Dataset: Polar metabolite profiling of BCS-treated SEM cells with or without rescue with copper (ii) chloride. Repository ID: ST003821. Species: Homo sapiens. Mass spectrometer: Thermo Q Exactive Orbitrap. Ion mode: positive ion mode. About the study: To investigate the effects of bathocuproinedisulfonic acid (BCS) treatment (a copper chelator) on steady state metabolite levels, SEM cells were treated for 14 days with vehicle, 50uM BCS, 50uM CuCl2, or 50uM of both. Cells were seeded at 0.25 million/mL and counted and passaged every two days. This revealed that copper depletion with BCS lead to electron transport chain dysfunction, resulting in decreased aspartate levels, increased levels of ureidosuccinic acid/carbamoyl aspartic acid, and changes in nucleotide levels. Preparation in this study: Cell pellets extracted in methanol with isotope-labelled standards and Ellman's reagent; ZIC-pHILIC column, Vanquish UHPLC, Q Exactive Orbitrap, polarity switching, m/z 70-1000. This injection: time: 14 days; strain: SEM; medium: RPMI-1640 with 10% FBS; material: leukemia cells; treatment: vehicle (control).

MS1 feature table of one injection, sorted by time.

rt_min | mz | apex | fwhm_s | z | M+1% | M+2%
9.00 | 167.048 | 2.9e5 | 12 | - | - | -
9.00 | 143.048 | 2.4e5 | 12 | - | - | -
9.00 | 626.076 | 2.2e5 | 6 | - | - | -
9.00 | 376.049 | 2.0e5 | 7 | - | - | -
9.00 | 108.011 | 1.9e5 | 12 | - | - | -
9.00 | 72.081 | 1.9e5 | 7 | - | - | -
9.00 | 194.052 | 1.8e5 | 12 | - | - | -
9.00 | 212.103 | 1.7e5 | 9 | - | - | -
9.00 | 301.066 | 1.3e5 | 9 | - | - | -
9.00 | 253.032 | 1.1e5 | 7 | - | - | -
9.00 | 116.107 | 9.7e4 | 56 | - | - | -
9.00 | 198.149 | 9.6e4 | 40 | - | - | -
9.00 | 326.011 | 9.1e4 | 6 | - | - | -
9.00 | 146.081 | 8.1e4 | 12 | - | - | -
9.00 | 204.086 | 8.0e4 | 6 | - | - | -
9.00 | 235.169 | 8.0e4 | 67 | - | - | -
9.00 | 381.145 | 7.9e4 | 12 | - | - | -
9.00 | 294.999 | 7.2e4 | 9 | - | - | -
9.00 | 123.092 | 7.2e4 | 10 | - | - | -
9.02 | 127.021 | 2.1e5 | 7 | - | - | -
9.02 | 192.040 | 1.9e5 | 10 | - | - | -
9.02 | 236.076 | 1.5e5 | 13 | - | - | -
9.02 | 795.051 | 1.3e5 | 6 | - | - | -
9.02 | 163.978 | 1.0e5 | 9 | - | - | -
9.02 | 252.144 | 9.4e4 | 33 | - | - | -
9.02 | 400.027 | 9.3e4 | 6 | - | - | -
9.02 | 217.129 | 7.6e4 | 10 | - | - | -
9.05 | 130.043 | 5.6e5 | 13 | - | - | -
9.05 | 169.986 | 5.0e5 | 16 | - | - | -
9.05 | 420.014 | 1.8e5 | 12 | - | - | -
9.05 | 110.027 | 1.6e5 | 10 | - | - | -
9.05 | 218.113 | 1.4e5 | 34 | - | - | -
9.05 | 374.129 | 1.2e5 | 13 | - | - | -
9.05 | 286.248 | 6.2e4 | 7 | - | - | -
9.07 | 88.112 | 6.0e5 | 16 | - | - | -
9.07 | 173.045 | 3.0e5 | 10 | - | - | -
9.07 | 177.055 | 1.3e5 | 61 | - | - | -
9.07 | 181.122 | 1.2e5 | 67 | - | - | -
9.07 | 185.960 | 9.8e4 | 12 | - | - | -
9.07 | 356.278 | 6.9e4 | 13 | - | - | -
9.10 | 147.068 | 4.3e5 | 16 | - | - | -
9.10 | 146.980 | 3.9e5 | 77 | - | - | -
9.10 | 345.075 | 2.4e5 | 21 | - | - | -
9.10 | 438.219 | 1.7e5 | 21 | - | - | -
9.10 | 152.128 | 1.6e5 | 39 | - | - | -
9.10 | 233.174 | 1.4e5 | 28 | - | - | -
9.10 | 229.118 | 1.0e5 | 10 | - | - | -
9.10 | 155.034 | 1.0e5 | 18 | - | - | -
9.10 | 97.991 | 9.2e4 | 48 | - | - | -
9.10 | 279.093 | 8.9e4 | 39 | - | - | -
9.10 | 221.138 | 8.0e4 | 10 | - | - | -
9.12 | 316.125 | 4.1e5 | 10 | - | - | -
9.12 | 316.054 | 2.6e5 | 10 | - | - | -
9.12 | 176.092 | 1.8e5 | 27 | - | - | -
9.12 | 219.174 | 1.3e5 | 37 | - | - | -
9.12 | 79.021 | 1.3e5 | 16 | - | - | -
9.12 | 328.010 | 1.2e5 | 65 | - | - | -
9.12 | 185.117 | 1.1e5 | 49 | - | - | -
9.12 | 167.081 | 9.3e4 | 22 | - | - | -
9.12 | 153.127 | 9.3e4 | 10 | - | - | -
9.12 | 231.159 | 8.6e4 | 16 | - | - | -
9.12 | 461.206 | 7.5e4 | 10 | - | - | -
9.12 | 127.112 | 7.5e4 | 39 | - | - | -
9.12 | 121.086 | 6.7e4 | 25 | - | - | -
9.12 | 142.123 | 6.1e4 | 12 | - | - | -
9.15 | 293.145 | 8.3e5 | 10 | - | - | -
9.15 | 151.048 | 7.6e5 | 13 | - | - | -
9.15 | 205.129 | 5.8e5 | 13 | - | - | -
9.15 | 358.163 | 4.5e5 | 12 | - | - | -
9.15 | 225.054 | 4.1e5 | 15 | - | - | -
9.15 | 129.332 | 2.2e5 | 12 | - | - | -
9.15 | 85.052 | 1.8e5 | 13 | - | - | -
9.15 | 315.114 | 1.6e5 | 7 | - | - | -
9.15 | 316.176 | 1.3e5 | 27 | - | - | -
9.15 | 161.107 | 1.1e5 | 31 | - | - | -
9.15 | 266.063 | 1.0e5 | 24 | - | - | -
9.15 | 330.008 | 9.8e4 | 36 | - | - | -
9.15 | 203.062 | 9.8e4 | 59 | - | - | -
9.15 | 477.367 | 7.1e4 | 21 | - | - | -
9.17 | 332.561 | 6.7e5 | 12 | 2 | 24 | -
9.17 | 185.032 | 5.9e5 | 12 | - | - | -
9.17 | 191.040 | 5.5e5 | 12 | - | - | -
9.17 | 152.032 | 3.8e5 | 12 | - | - | -
9.17 | 178.159 | 2.6e5 | 46 | - | - | -
9.17 | 146.214 | 2.2e5 | 10 | - | - | -
9.17 | 315.127 | 2.1e5 | 9 | - | - | -
9.17 | 130.773 | 2.0e5 | 12 | - | - | -
9.17 | 542.069 | 1.6e5 | 12 | - | - | -
9.17 | 139.112 | 1.4e5 | 80 | - | - | -
9.17 | 309.226 | 1.3e5 | 74 | - | - | -
9.17 | 111.117 | 1.0e5 | 15 | - | - | -
9.17 | 85.028 | 1.0e5 | 9 | - | - | -
9.17 | 370.050 | 9.8e4 | 12 | - | - | -
9.17 | 209.077 | 9.2e4 | 16 | - | - | -
9.17 | 193.159 | 8.2e4 | 22 | - | - | -
9.20 | 342.102 | 7.1e5 | 15 | - | - | -
9.20 | 205.086 | 2.6e5 | 116 | - | - | -
9.20 | 164.067 | 1.9e5 | 36 | - | - | -
9.20 | 232.081 | 1.4e5 | 18 | - | - | -
9.20 | 129.334 | 1.1e5 | 9 | - | - | -
9.20 | 809.518 | 1.1e5 | 15 | - | - | -
9.20 | 207.014 | 9.8e4 | 9 | - | - | -
9.20 | 149.026 | 9.4e4 | 12 | - | - | -
9.20 | 75.031 | 8.8e4 | 12 | - | - | -
9.22 | 73.790 | 3.4e5 | 10 | - | - | -
9.22 | 377.201 | 1.3e5 | 10 | - | - | -
9.22 | 95.102 | 1.3e5 | 40 | - | - | -
9.22 | 73.788 | 1.1e5 | 9 | - | - | -
9.22 | 254.108 | 9.6e4 | 67 | - | - | -
9.22 | 165.091 | 7.6e4 | 15 | - | - | -
9.22 | 186.124 | 7.5e4 | 27 | - | - | -
9.22 | 445.176 | 6.8e4 | 18 | - | - | -
9.25 | 136.062 | 3.9e5 | 18 | - | - | -
9.25 | 220.081 | 2.9e5 | 12 | - | - | -
9.25 | 347.057 | 1.8e5 | 21 | - | - | -
9.25 | 234.149 | 1.3e5 | 39 | - | - | -
9.25 | 212.091 | 1.2e5 | 10 | - | - | -
9.25 | 167.034 | 1.0e5 | 18 | - | - | -
9.25 | 287.221 | 9.3e4 | 42 | - | - | -
9.25 | 149.020 | 8.8e4 | 10 | - | - | -
9.27 | 123.055 | 5.3e5 | 18 | - | - | -
9.27 | 190.119 | 2.5e5 | 12 | - | - | -
9.27 | 449.336 | 1.4e5 | 80 | - | - | -
9.27 | 139.018 | 1.2e5 | 71 | - | - | -
9.27 | 228.098 | 1.2e5 | 31 | - | - | -
9.27 | 112.039 | 9.9e4 | 19 | - | - | -
9.27 | 107.070 | 9.3e4 | 22 | - | - | -
9.27 | 136.105 | 8.5e4 | 31 | - | - | -
9.27 | 109.101 | 7.1e4 | 21 | - | - | -
9.29 | 188.103 | 3.5e5 | 24 | - | - | -
9.29 | 247.093 | 2.9e5 | 12 | - | - | -
9.29 | 235.634 | 2.5e5 | 12 | - | - | -
9.29 | 287.083 | 1.8e5 | 10 | - | - | -
9.29 | 389.177 | 1.7e5 | 7 | - | - | -
9.29 | 241.154 | 1.0e5 | 40 | - | - | -
9.29 | 367.092 | 7.1e4 | 12 | - | - | -
9.29 | 301.042 | 6.5e4 | 6 | - | - | -
9.32 | 285.069 | 4.2e5 | 12 | - | - | -
9.32 | 88.039 | 3.1e5 | 25 | - | - | -
9.32 | 74.023 | 2.8e5 | 13 | - | - | -
9.32 | 244.165 | 2.0e5 | 25 | - | - | -
9.32 | 272.172 | 1.7e5 | 28 | - | - | -
9.32 | 518.256 | 1.4e5 | 50 | - | - | -
9.32 | 457.129 | 1.3e5 | 12 | - | - | -
9.32 | 293.097 | 1.2e5 | 27 | - | - | -
9.32 | 309.065 | 1.1e5 | 9 | - | - | -
9.32 | 259.092 | 8.6e4 | 19 | - | - | -
9.32 | 319.063 | 7.7e4 | 19 | - | - | -
9.32 | 355.003 | 6.8e4 | 9 | - | - | -
9.32 | 173.117 | 6.6e4 | 6 | - | - | -
9.32 | 178.071 | 6.3e4 | 9 | - | - | -
9.34 | 177.025 | 7.2e5 | 15 | - | - | -
9.34 | 171.017 | 3.5e5 | 13 | - | - | -
9.34 | 134.058 | 2.3e5 | 12 | - | - | -
9.34 | 211.038 | 1.9e5 | 12 | - | - | -
9.34 | 265.114 | 1.5e5 | 6 | - | - | -
9.34 | 157.061 | 1.3e5 | 15 | - | - | -
9.34 | 204.044 | 1.2e5 | 19 | - | - | -
9.34 | 170.093 | 9.8e4 | 16 | - | - | -
9.34 | 302.243 | 7.1e4 | 13 | - | - | -
9.34 | 293.195 | 6.7e4 | 9 | - | - | -
9.34 | 287.096 | 6.6e4 | 7 | - | - | -
9.37 | 347.071 | 4.1e5 | 18 | - | - | -
9.37 | 192.999 | 1.1e5 | 13 | - | - | -
9.37 | 222.061 | 1.1e5 | 15 | - | - | -
9.37 | 323.144 | 1.0e5 | 10 | - | - | -
9.37 | 339.102 | 9.8e4 | 10 | - | - | -
9.39 | 164.055 | 7.0e5 | 15 | - | - | -
9.39 | 233.077 | 4.2e5 | 13 | - | - | -
9.39 | 191.066 | 3.8e5 | 13 | - | - | -
9.39 | 263.074 | 1.6e5 | 10 | - | - | -
9.39 | 473.118 | 1.6e5 | 9 | - | - | -
9.39 | 166.071 | 1.3e5 | 18 | - | - | -
9.39 | 254.086 | 1.1e5 | 13 | - | - | -
9.39 | 238.092 | 1.0e5 | 18 | - | - | -
9.39 | 141.051 | 8.0e4 | 16 | - | - | -
9.39 | 345.126 | 8.0e4 | 10 | - | - | -
9.39 | 145.134 | 8.0e4 | 10 | - | - | -
9.39 | 259.042 | 7.7e4 | 10 | - | - | -
9.42 | 87.044 | 7.2e5 | 12 | - | - | -
9.42 | 86.060 | 6.8e5 | 12 | - | - | -
9.42 | 212.053 | 5.4e5 | 9 | - | - | -
9.42 | 172.060 | 3.0e5 | 15 | - | - | -
9.42 | 361.171 | 2.1e5 | 10 | - | - | -
9.42 | 199.071 | 1.6e5 | 16 | - | - | -
9.42 | 146.045 | 1.4e5 | 18 | - | - | -
9.42 | 262.103 | 8.4e4 | 13 | - | - | -
9.42 | 124.039 | 8.1e4 | 15 | - | - | -
9.42 | 208.081 | 7.5e4 | 12 | - | - | -
9.42 | 72.081 | 7.5e4 | 10 | - | - | -
9.42 | 247.044 | 7.4e4 | 7 | - | - | -
9.44 | 101.060 | 3.9e5 | 15 | - | - | -
9.44 | 274.103 | 3.1e5 | 16 | - | - | -
9.44 | 304.113 | 1.2e5 | 7 | - | - | -
9.44 | 270.116 | 9.1e4 | 21 | - | - | -
9.44 | 182.027 | 6.1e4 | 6 | - | - | -
9.47 | 245.077 | 5.2e5 | 19 | - | - | -
9.47 | 215.066 | 2.1e5 | 18 | - | - | -
9.47 | 144.066 | 1.3e5 | 15 | - | - | -
9.47 | 255.059 | 1.1e5 | 13 | - | - | -
9.49 | 537.041 | 7.5e5 | 13 | - | - | -
9.49 | 365.104 | 2.2e5 | 18 | - | - | -
9.49 | 100.076 | 1.9e5 | 42 | - | - | -
9.49 | 294.082 | 1.1e5 | 15 | - | - | -
9.49 | 358.071 | 9.4e4 | 16 | - | - | -
9.49 | 377.048 | 7.9e4 | 12 | - | - | -
9.49 | 250.988 | 7.0e4 | 18 | - | - | -
9.52 | 226.038 | 6.1e5 | 12 | - | - | -
9.52 | 227.114 | 4.2e5 | 10 | - | - | -
9.52 | 666.129 | 2.9e5 | 12 | - | - | -
9.52 | 120.044 | 2.6e5 | 7 | - | - | -
9.52 | 193.143 | 2.4e5 | 162 | - | - | -
9.52 | 210.097 | 2.0e5 | 6 | - | - | -
9.52 | 370.002 | 1.9e5 | 7 | - | - | -
9.52 | 434.333 | 1.0e5 | 21 | - | - | -
9.52 | 227.148 | 9.8e4 | 9 | - | - | -
9.52 | 87.104 | 8.2e4 | 30 | - | - | -
9.54 | 317.082 | 6.5e5 | 10 | 1 | 35 | -
9.54 | 234.077 | 6.1e5 | 34 | - | - | -
9.54 | 295.113 | 5.7e5 | 10 | - | - | -
9.54 | 267.097 | 4.4e5 | 10 | - | - | -
9.54 | 153.071 | 3.3e5 | 10 | - | - | -
9.54 | 79.043 | 3.1e5 | 10 | - | - | -
9.54 | 147.189 | 3.0e5 | 9 | - | - | -
9.54 | 148.938 | 3.0e5 | 9 | - | - | -
9.54 | 480.112 | 2.9e5 | 9 | - | - | -
9.54 | 371.041 | 2.7e5 | 21 | - | - | -
9.54 | 495.074 | 2.3e5 | 9 | - | - | -
9.54 | 144.077 | 2.1e5 | 16 | - | - | -
9.54 | 107.065 | 2.0e5 | 10 | - | - | -
9.54 | 559.020 | 2.0e5 | 12 | - | - | -
9.54 | 257.077 | 1.7e5 | 18 | - | - | -
9.54 | 80.049 | 1.7e5 | 27 | - | - | -
9.54 | 130.773 | 1.6e5 | 7 | - | - | -
9.54 | 129.139 | 1.2e5 | 46 | - | - | -
9.54 | 462.146 | 1.2e5 | 10 | - | - | -
9.54 | 129.333 | 1.2e5 | 7 | - | - | -
9.54 | 413.021 | 1.1e5 | 13 | - | - | -
9.54 | 91.054 | 9.6e4 | 28 | - | - | -
9.57 | 146.165 | 7.4e5 | 45 | - | - | -
9.57 | 131.047 | 4.6e5 | 10 | - | - | -
9.57 | 333.059 | 3.7e5 | 10 | - | - | -
9.57 | 351.032 | 3.4e5 | 9 | - | - | -
9.57 | 186.016 | 2.7e5 | 6 | - | - | -
9.57 | 227.102 | 2.1e5 | 10 | - | - | -
9.57 | 152.032 | 2.1e5 | 6 | - | - | -
9.57 | 232.093 | 1.9e5 | 10 | - | - | -
9.57 | 333.176 | 1.7e5 | 9 | - | - | -
9.57 | 249.185 | 1.6e5 | 19 | - | - | -
9.57 | 490.175 | 1.5e5 | 9 | - | - | -
9.57 | 428.020 | 1.5e5 | 9 | - | - | -
9.57 | 477.063 | 1.5e5 | 7 | - | - | -
9.57 | 327.077 | 1.3e5 | 13 | - | - | -
9.57 | 161.056 | 1.1e5 | 22 | - | - | -
9.57 | 85.052 | 9.2e4 | 9 | - | - | -
9.59 | 85.028 | 4.0e5 | 12 | - | - | -
9.59 | 89.055 | 3.4e5 | 10 | - | - | -
9.59 | 198.053 | 2.5e5 | 7 | - | - | -
9.59 | 359.147 | 2.3e5 | 10 | - | - | -
9.59 | 447.345 | 1.6e5 | 25 | - | - | -
9.59 | 150.076 | 1.6e5 | 9 | - | - | -
9.59 | 100.039 | 1.2e5 | 30 | - | - | -
9.59 | 109.101 | 8.7e4 | 12 | - | - | -
9.62 | 120.056 | 1.9e5 | 128 | - | - | -
9.62 | 184.108 | 1.7e5 | 18 | - | - | -
9.62 | 149.117 | 1.7e5 | 574 | - | - | -
9.64 | 284.032 | 5.5e5 | 7 | - | - | -
9.64 | 353.107 | 4.8e5 | 7 | - | - | -
9.64 | 136.022 | 4.8e5 | 900 | - | - | -
9.64 | 421.110 | 3.9e5 | 7 | - | - | -
9.64 | 80.973 | 1.8e5 | 6 | - | - | -
9.64 | 169.086 | 1.7e5 | 24 | - | - | -
9.67 | 339.107 | 6.5e5 | 12 | - | - | -
9.67 | 184.139 | 2.7e5 | 16 | - | - | -
9.67 | 213.160 | 1.9e5 | 50 | - | - | -
9.67 | 452.320 | 1.8e5 | 15 | - | - | -
9.69 | 86.096 | 7.6e5 | 7 | - | - | -
9.69 | 138.091 | 2.3e5 | 15 | - | - | -
9.69 | 353.122 | 1.8e5 | 13 | - | - | -
9.69 | 123.080 | 1.6e5 | 40 | - | - | -
9.69 | 102.091 | 1.1e5 | 27 | - | - | -
9.72 | 71.073 | 3.6e5 | 7 | - | - | -
9.72 | 405.094 | 2.8e5 | 10 | - | - | -
9.72 | 156.042 | 2.6e5 | 12 | - | - | -
9.72 | 83.060 | 2.5e5 | 320 | - | - | -
9.72 | 421.334 | 2.5e5 | 18 | - | - | -
9.72 | 390.102 | 1.8e5 | 9 | - | - | -
9.72 | 73.065 | 1.3e5 | 34 | - | - | -
9.72 | 118.065 | 1.3e5 | 21 | - | - | -
9.74 | 378.122 | 4.6e5 | 7 | - | - | -
9.74 | 207.059 | 4.4e5 | 16 | - | - | -
9.74 | 572.185 | 4.0e5 | 9 | - | - | -
9.74 | 449.087 | 3.5e5 | 9 | - | - | -
9.74 | 592.159 | 3.4e5 | 6 | - | - | -
9.74 | 136.060 | 3.3e5 | 13 | - | - | -
9.74 | 80.973 | 3.2e5 | 7 | - | - | -
9.74 | 91.783 | 2.7e5 | 12 | - | - | -
9.74 | 297.588 | 2.5e5 | 10 | - | - | -
9.74 | 307.575 | 1.7e5 | 9 | - | - | -
9.74 | 96.044 | 8.4e4 | 30 | - | - | -
9.77 | 182.866 | 5.9e5 | 18 | - | - | -
9.77 | 185.292 | 5.5e5 | 18 | - | - | -
9.77 | 582.208 | 4.0e5 | 7 | - | - | -
9.77 | 176.055 | 4.0e5 | 6 | - | - | -
9.77 | 371.131 | 3.9e5 | 6 | - | - | -
9.77 | 516.152 | 1.7e5 | 16 | - | - | -
9.77 | 531.080 | 1.4e5 | 10 | - | - | -
9.79 | 184.060 | 7.1e5 | 13 | - | - | -
9.79 | 220.082 | 4.6e5 | 19 | - | - | -
9.79 | 162.076 | 4.2e5 | 33 | - | - | -
9.79 | 487.072 | 1.9e5 | 10 | - | - | -
9.82 | 396.162 | 3.8e5 | 16 | - | - | -
9.82 | 345.104 | 2.5e5 | 6 | - | - | -
9.82 | 399.249 | 1.3e5 | 13 | - | - | -
9.82 | 142.086 | 9.8e4 | 510 | - | - | -
9.84 | 88.112 | 7.3e5 | 22 | - | - | -
9.84 | 184.006 | 2.1e5 | 24 | - | - | -
9.84 | 336.089 | 2.1e5 | 15 | - | - | -
9.84 | 722.505 | 2.0e5 | 15 | - | - | -
9.84 | 452.320 | 1.5e5 | 100 | - | - | -
9.86 | 398.080 | 3.2e5 | 6 | - | - | -
9.86 | 405.196 | 1.9e5 | 7 | - | - | -
9.86 | 116.034 | 1.7e5 | 21 | - | - | -
9.86 | 138.055 | 1.2e5 | 12 | - | - | -
9.89 | 691.132 | 7.7e5 | 13 | 1 | 24 | -
9.89 | 76.458 | 3.1e5 | 12 | - | - | -
9.89 | 90.091 | 2.9e5 | 40 | - | - | -
9.89 | 90.055 | 1.8e5 | 9 | - | - | -
9.89 | 115.095 | 1.6e5 | 87 | - | - | -
9.89 | 312.114 | 1.4e5 | 15 | - | - | -
9.89 | 160.097 | 1.1e5 | 34 | - | - | -
9.91 | 263.049 | 5.3e5 | 37 | - | - | -
9.91 | 88.039 | 3.2e5 | 12 | - | - | -
9.91 | 264.054 | 2.9e5 | 28 | - | - | -
9.91 | 170.058 | 2.3e5 | 12 | - | - | -
9.91 | 563.119 | 2.1e5 | 12 | - | - | -
9.91 | 122.071 | 1.6e5 | 25 | - | - | -
9.91 | 158.165 | 1.3e5 | 83 | - | - | -
9.91 | 462.145 | 1.1e5 | 12 | - | - | -
9.94 | 376.025 | 4.0e5 | 12 | - | - | -
9.94 | 140.011 | 2.9e5 | 13 | - | - | -
9.94 | 430.035 | 2.3e5 | 10 | - | - | -
9.94 | 380.166 | 1.7e5 | 167 | - | - | -
9.94 | 184.050 | 1.4e5 | 10 | - | - | -
9.94 | 518.256 | 1.4e5 | 37 | - | - | -
9.94 | 434.333 | 1.2e5 | 514 | - | - | -
9.94 | 113.107 | 1.2e5 | 166 | - | - | -
9.94 | 335.081 | 1.0e5 | 10 | - | - | -
9.94 | 311.179 | 9.6e4 | 45 | - | - | -
9.94 | 161.096 | 8.2e4 | 96 | - | - | -
9.94 | 142.123 | 7.6e4 | 288 | - | - | -
9.94 | 87.044 | 6.9e4 | 9 | - | - | -
9.96 | 249.108 | 2.7e5 | 18 | - | - | -
9.96 | 298.096 | 2.6e5 | 21 | - | - | -
9.96 | 272.999 | 2.5e5 | 13 | - | - | -
9.96 | 309.078 | 2.3e5 | 13 | - | - | -
9.96 | 336.139 | 2.1e5 | 12 | - | - | -
9.96 | 126.266 | 1.9e5 | 12 | - | - | -
9.96 | 583.045 | 1.6e5 | 10 | - | - | -
9.96 | 340.988 | 1.5e5 | 10 | - | - | -
9.96 | 428.020 | 1.5e5 | 24 | - | - | -
9.96 | 228.232 | 1.2e5 | 21 | - | - | -
9.96 | 89.071 | 1.0e5 | 317 | - | - | -
9.96 | 172.170 | 9.3e4 | 28 | - | - | -
9.96 | 345.033 | 8.8e4 | 6 | - | - | -
9.96 | 121.028 | 8.8e4 | 513 | - | - | -
9.96 | 124.039 | 8.1e4 | 86 | - | - | -
9.96 | 287.221 | 8.1e4 | 42 | - | - | -
9.96 | 127.075 | 7.7e4 | 155 | - | - | -
9.99 | 158.154 | 6.7e5 | 588 | - | - | -
9.99 | 716.152 | 4.4e5 | 15 | 1 | 28 | -
9.99 | 491.089 | 3.5e5 | 16 | - | - | -
9.99 | 293.098 | 3.3e5 | 16 | - | - | -
9.99 | 530.054 | 2.8e5 | 13 | - | - | -
9.99 | 250.999 | 2.2e5 | 58 | - | - | -
9.99 | 478.097 | 2.2e5 | 15 | - | - | -
9.99 | 238.092 | 1.6e5 | 24 | - | - | -
9.99 | 442.036 | 1.3e5 | 9 | - | - | -
9.99 | 280.162 | 1.2e5 | 48 | - | - | -
9.99 | 182.027 | 1.1e5 | 27 | - | - | -
9.99 | 170.045 | 1.1e5 | 27 | - | - | -
9.99 | 413.021 | 9.8e4 | 58 | - | - | -
9.99 | 610.180 | 9.7e4 | 10 | - | - | -
9.99 | 119.086 | 9.6e4 | 93 | - | - | -
9.99 | 178.123 | 8.4e4 | 60 | - | - | -
10.01 | 543.026 | 3.8e5 | 15 | - | - | -
10.01 | 84.044 | 3.7e5 | 28 | - | - | -
10.01 | 133.061 | 3.1e5 | 54 | - | - | -
10.01 | 448.046 | 2.4e5 | 9 | - | - | -
10.01 | 383.216 | 1.2e5 | 43 | - | - | -
10.01 | 95.102 | 1.1e5 | 65 | - | - | -
10.01 | 270.115 | 1.1e5 | 10 | - | - | -
10.01 | 177.033 | 1.1e5 | 9 | - | - | -
10.01 | 360.149 | 9.6e4 | 27 | - | - | -
10.01 | 166.086 | 8.3e4 | 15 | - | - | -
10.01 | 144.102 | 7.9e4 | 6 | - | - | -
10.01 | 184.098 | 6.7e4 | 10 | - | - | -
10.04 | 161.128 | 3.0e5 | 16 | - | - | -
10.04 | 303.081 | 1.4e5 | 16 | - | - | -
10.04 | 379.105 | 1.0e5 | 9 | - | - | -
